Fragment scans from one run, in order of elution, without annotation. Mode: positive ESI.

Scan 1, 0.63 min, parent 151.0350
146.029 100
147.030 12
148.026 15
151.034 4

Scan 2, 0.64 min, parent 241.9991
153.008 79
154.010 14
154.968 11
155.006 20
156.956 8
162.993 100
163.993 27
164.991 13
166.998 14
172.977 20
174.967 16
181.003 17
182.994 25
190.988 81
191.988 17
192.977 48
200.973 9
210.988 58
218.984 35
220.979 9
234.961 8
241.998 9

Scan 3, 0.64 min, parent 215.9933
146.970 14
148.987 13
154.997 17
155.999 9
156.958 7
164.982 39
166.979 12
166.998 45
168.996 8
173.009 31
174.966 19
182.992 100
183.993 14
184.961 5
184.989 22
190.987 5
192.977 75
193.978 10
201.004 8
210.987 82
211.988 11
212.983 9

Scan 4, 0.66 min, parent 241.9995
144.982 15
148.986 6
150.974 8
153.009 65
154.010 22
154.967 16
155.006 13
162.993 100
163.993 16
164.990 16
172.978 17
174.966 10
181.004 14
182.960 7
182.994 9
188.048 6
190.988 82
191.988 19
192.979 27
200.971 10
210.988 30
218.982 42

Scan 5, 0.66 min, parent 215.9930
146.970 9
148.988 11
153.004 7
154.998 11
156.957 10
162.994 6
164.981 31
166.998 29
168.994 5
173.008 27
174.966 10
175.004 5
176.936 5
182.992 100
183.995 11
184.988 10
192.976 36
193.975 5
194.974 6
210.988 68
211.989 5
212.984 7

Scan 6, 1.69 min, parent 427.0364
155.032 6
166.051 7
180.063 6
181.058 7
197.055 6
199.069 6
212.056 13
223.107 12
228.069 6
239.102 6
241.115 8
244.082 9
253.117 10
254.089 6
257.077 6
269.113 100
270.118 17
271.128 42
272.129 7
285.106 7
299.124 12
427.034 32

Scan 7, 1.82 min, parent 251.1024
146.059 100
146.093 5
147.063 9
148.075 3
163.086 7
188.094 5
189.102 10
203.119 5
205.133 3
249.122 12

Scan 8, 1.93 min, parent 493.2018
145.067 5
146.116 5
168.065 100
169.068 3
186.076 55
187.079 6
204.086 49
205.091 8
231.096 3
309.096 3

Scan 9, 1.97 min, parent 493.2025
145.068 4
166.959 4
168.065 100
169.068 8
186.075 63
187.078 5
196.101 4
204.085 55
205.087 4
227.176 4
234.076 5
265.117 4
266.126 4
267.101 4
285.109 4
285.139 4
286.136 4
305.099 4
319.174 4
474.190 4
477.148 4
491.161 4

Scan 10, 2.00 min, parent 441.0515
156.066 6
196.096 5
211.070 6
223.108 10
226.070 7
227.103 6
237.088 7
240.087 5
251.101 6
253.118 10
258.096 11
267.134 6
271.091 10
281.112 6
283.129 100
284.133 16
285.144 73
286.148 7
297.145 6
299.124 11
313.139 21
441.052 40

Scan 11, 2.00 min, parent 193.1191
146.059 7
146.094 5
147.105 5
148.077 5
148.937 4
149.069 51
150.077 100
151.058 4
151.081 16
161.068 12
162.081 7
163.073 13
164.056 6
164.069 5
165.079 4
176.074 4
177.089 27
178.095 22
181.062 6
191.101 4
193.118 28

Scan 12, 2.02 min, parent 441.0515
168.064 6
180.065 7
196.096 7
211.071 13
223.107 6
226.093 7
237.088 8
239.101 5
240.085 5
241.118 8
253.117 7
258.096 13
259.092 5
268.106 5
271.095 8
283.128 100
284.132 12
285.144 62
286.147 7
299.125 7
313.139 23
441.052 35

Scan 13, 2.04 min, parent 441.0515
197.093 6
211.072 7
223.106 11
226.071 8
226.093 8
227.104 6
237.085 8
237.122 11
239.102 7
240.087 10
253.119 13
255.132 6
268.107 6
271.093 7
283.128 100
284.131 8
285.145 52
286.146 8
299.126 7
313.140 11
439.178 7
441.051 47

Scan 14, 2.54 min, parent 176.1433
145.074 8
146.095 24
147.103 100
148.108 11
176.143 20

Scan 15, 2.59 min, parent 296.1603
145.065 11
145.100 9
147.078 23
149.095 10
159.079 11
161.097 17
162.102 100
163.087 22
163.131 8
166.086 11
174.091 9
176.105 10
178.085 12
192.082 9
192.102 10
194.115 15
203.080 9
206.097 10
208.130 10
294.170 10
294.208 10
296.160 37

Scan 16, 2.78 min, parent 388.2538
171.055 4
175.074 4
181.099 6
184.083 6
199.115 5
203.108 4
213.090 5
214.091 5
215.068 4
217.122 5
229.085 5
237.120 5
244.104 7
247.096 8
273.111 5
284.134 5
285.144 100
286.147 20
313.176 5
314.178 5
372.188 17
386.210 6

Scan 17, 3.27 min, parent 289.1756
145.067 13
145.087 6
145.098 7
146.116 65
147.121 9
149.059 8
150.054 6
151.123 19
152.107 43
154.121 9
156.065 15
158.057 6
170.079 17
184.132 100
185.135 8
211.143 21
212.127 57
225.065 34
240.088 19
241.092 7
255.111 17
272.150 9

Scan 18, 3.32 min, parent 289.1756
145.067 15
146.117 52
147.119 7
149.058 4
151.123 16
152.106 51
153.110 8
155.081 12
156.065 100
157.068 9
162.092 4
169.095 5
170.082 10
183.101 49
184.103 5
184.132 56
185.105 4
185.136 5
211.143 15
212.127 30
213.132 6
216.102 4

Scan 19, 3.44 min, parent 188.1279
146.095 17
147.103 100
148.111 7
154.977 6
160.112 7

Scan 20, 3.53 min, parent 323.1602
145.100 8
146.059 6
147.079 10
149.094 6
157.102 6
158.095 10
159.078 8
163.076 20
168.079 7
173.095 8
175.110 5
180.101 33
185.107 5
186.090 100
187.095 8
218.117 16
229.132 5
245.127 5
246.111 49
247.114 9
261.162 6
289.155 9

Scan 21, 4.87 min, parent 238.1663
150.076 5
152.048 3
154.072 11
155.092 15
165.082 4
179.060 5
180.067 7
181.074 9
182.102 100
183.106 7

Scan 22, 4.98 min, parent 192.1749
147.081 6
148.111 4
149.119 100
150.126 15
162.128 21
163.134 17
176.142 4
192.174 46

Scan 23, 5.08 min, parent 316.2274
168.005 8
186.016 4
201.150 5
214.158 100
215.162 15
229.182 85
230.186 12
256.206 3
302.042 91
303.045 11
316.227 92

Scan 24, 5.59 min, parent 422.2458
145.100 5
157.101 6
159.116 6
169.102 5
171.116 13
173.130 5
183.117 8
199.110 6
209.131 5
211.110 6
215.105 5
227.105 6
231.101 6
241.124 5
243.103 7
255.138 6
257.116 6
269.153 5
281.151 6
285.108 5
308.177 8
422.246 100

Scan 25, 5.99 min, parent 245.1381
149.095 9
153.090 100
154.092 5
155.059 7
156.066 8
158.095 6
163.074 5
167.108 4
169.075 5
169.100 4
170.084 17
172.111 5
181.085 12
185.105 7
186.053 8
204.066 13

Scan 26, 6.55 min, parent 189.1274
145.100 17
155.085 11
157.066 5
158.072 28
159.080 100
160.085 9
169.076 8
173.095 77
174.103 81
175.107 14
189.128 10

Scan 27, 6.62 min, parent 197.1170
145.100 77
146.103 4
147.078 5
147.090 4
148.088 7
153.127 13
163.111 100
164.113 8
181.121 47
182.124 5

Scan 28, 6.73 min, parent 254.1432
150.077 12
156.032 4
156.058 17
170.049 6
198.080 100
199.083 6

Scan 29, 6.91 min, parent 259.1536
147.119 5
149.095 97
149.130 3
150.098 8
151.072 4
159.078 3
167.106 100
168.109 11
171.118 3
181.121 4
195.102 6

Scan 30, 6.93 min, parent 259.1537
147.084 6
147.116 6
149.095 83
150.099 8
152.058 5
157.100 10
167.106 100
168.111 5
177.092 5
183.093 5
195.100 9

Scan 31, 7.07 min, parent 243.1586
145.100 9
147.080 8
147.116 100
148.119 11
149.095 40
157.102 12
165.126 33
166.131 3
175.112 10
176.113 3
193.121 13

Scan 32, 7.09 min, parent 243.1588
145.100 6
146.104 3
147.079 5
147.116 100
148.119 7
149.095 43
150.098 4
151.111 6
157.100 7
165.127 30
175.111 14
193.122 14

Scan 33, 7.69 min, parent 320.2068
145.064 6
145.101 10
147.080 7
151.075 6
151.111 42
153.090 47
157.124 10
161.095 79
162.098 15
171.081 19
171.099 9
171.115 9
179.106 100
185.117 7
189.090 29
190.091 6
193.122 9
203.126 21
207.101 43
211.132 12
225.113 8
239.127 9

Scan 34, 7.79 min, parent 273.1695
145.063 9
145.100 46
146.105 7
147.079 7
147.116 4
149.095 16
153.126 100
154.129 7
155.084 14
159.079 3
161.096 4
163.111 52
164.115 7
165.091 20
173.096 9
181.121 36
182.125 4
191.107 6

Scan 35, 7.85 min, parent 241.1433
145.101 7
147.115 5
151.058 3
152.061 57
153.069 65
154.073 8
163.109 4
179.059 4
181.065 4
181.121 12
209.059 100
210.062 9

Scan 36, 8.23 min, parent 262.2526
149.118 9
153.067 4
157.101 7
161.095 4
162.126 10
163.114 5
163.134 31
173.095 5
176.142 13
177.148 6
190.158 21
219.198 7
262.252 100

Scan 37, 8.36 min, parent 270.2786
151.111 5
161.130 6
167.106 14
195.102 8
221.150 6
270.279 100

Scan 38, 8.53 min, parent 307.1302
145.004 65
145.065 8
145.100 16
146.008 5
147.001 18
147.044 6
147.080 14
147.115 8
151.075 6
151.110 20
157.100 7
161.095 100
162.101 8
165.050 5
165.091 6
171.080 7
177.128 6
179.106 38
189.090 19
197.070 12
207.100 9
215.082 8

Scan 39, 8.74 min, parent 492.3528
155.033 14
159.029 5
172.060 8
173.044 11
232.081 5
240.267 7
254.284 7
266.283 15
284.294 100
285.298 21
302.305 27
303.307 7
308.293 6
326.303 21
327.307 4
344.316 5
367.307 13
368.314 5
438.320 9
456.331 8
474.340 7
492.354 5

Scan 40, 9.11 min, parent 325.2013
149.095 5
153.053 27
163.110 7
181.048 5
181.121 10
191.105 18
209.116 100
210.119 15
219.101 4
237.111 7

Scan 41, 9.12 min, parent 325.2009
145.100 9
147.115 8
149.094 8
149.132 4
153.054 23
154.058 4
159.118 7
161.096 7
162.130 4
163.039 5
163.111 7
165.092 5
173.097 4
177.090 4
181.050 6
181.121 9
191.106 22
193.087 5
209.116 100
210.121 13
233.156 4
237.113 5

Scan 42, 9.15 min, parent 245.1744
145.100 100
146.105 9
153.127 64
154.133 4
161.132 4
163.110 20
164.114 4
165.162 5
169.159 4
215.103 5

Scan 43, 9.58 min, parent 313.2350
147.116 8
149.095 4
151.075 8
161.132 5
165.090 20
165.127 26
179.142 8
189.127 9
193.085 4
207.137 100
208.140 14
225.112 5
249.148 24
250.151 4

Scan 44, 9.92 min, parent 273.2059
145.100 20
147.116 19
149.095 5
149.132 13
161.132 4
163.148 100
164.152 14
171.116 3
173.132 37
181.158 12
191.142 5

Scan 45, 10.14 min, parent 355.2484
145.102 4
147.114 5
149.095 4
151.110 6
155.106 28
156.110 4
161.096 5
163.075 10
169.122 4
179.106 15
181.121 100
182.125 11
189.090 11
195.101 6
207.102 4
207.138 10
245.189 4
263.201 30
264.205 6
273.185 4
291.195 31
292.202 4

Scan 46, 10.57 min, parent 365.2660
145.103 4
149.131 5
158.109 3
161.131 5
178.123 4
228.823 4
239.114 4
245.134 4
319.331 19
347.328 7
365.266 100

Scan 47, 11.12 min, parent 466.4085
171.137 100
172.141 18
185.080 10
187.149 4

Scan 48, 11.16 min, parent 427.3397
151.147 2
163.147 3
177.161 2
425.287 13
427.339 100

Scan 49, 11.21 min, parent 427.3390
425.286 16
427.339 100

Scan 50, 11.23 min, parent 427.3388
167.148 5
425.285 22
427.339 100

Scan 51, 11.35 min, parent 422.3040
171.137 33
251.049 5
376.299 100
377.303 20
404.292 19
405.294 4

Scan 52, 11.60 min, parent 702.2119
167.054 11
223.064 28
224.063 6
266.996 9
281.050 16
285.008 15
297.083 11
299.062 29
303.018 6
341.019 11
355.071 100
356.069 25
358.067 6
359.028 41
360.028 16
361.024 6
371.100 41
373.082 12
415.035 8
429.087 39
430.087 15
445.123 9

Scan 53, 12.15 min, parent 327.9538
162.999 9
186.220 37
187.224 5
326.378 100

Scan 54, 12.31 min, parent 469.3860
162.997 15
163.999 2
235.019 6
385.176 5
469.386 100

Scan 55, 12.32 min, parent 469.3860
162.998 32
230.987 3
235.017 5
385.179 3
469.385 100

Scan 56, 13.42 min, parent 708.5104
303.005 4
495.267 20
496.269 4
551.327 60
552.331 17
607.390 100
608.392 39
609.401 4
663.450 76
664.455 31

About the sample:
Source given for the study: environmental samples
Run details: extract: PPL solid-phase extraction; method: laboratory 10; material: algae extract 45% in marine DOM
Data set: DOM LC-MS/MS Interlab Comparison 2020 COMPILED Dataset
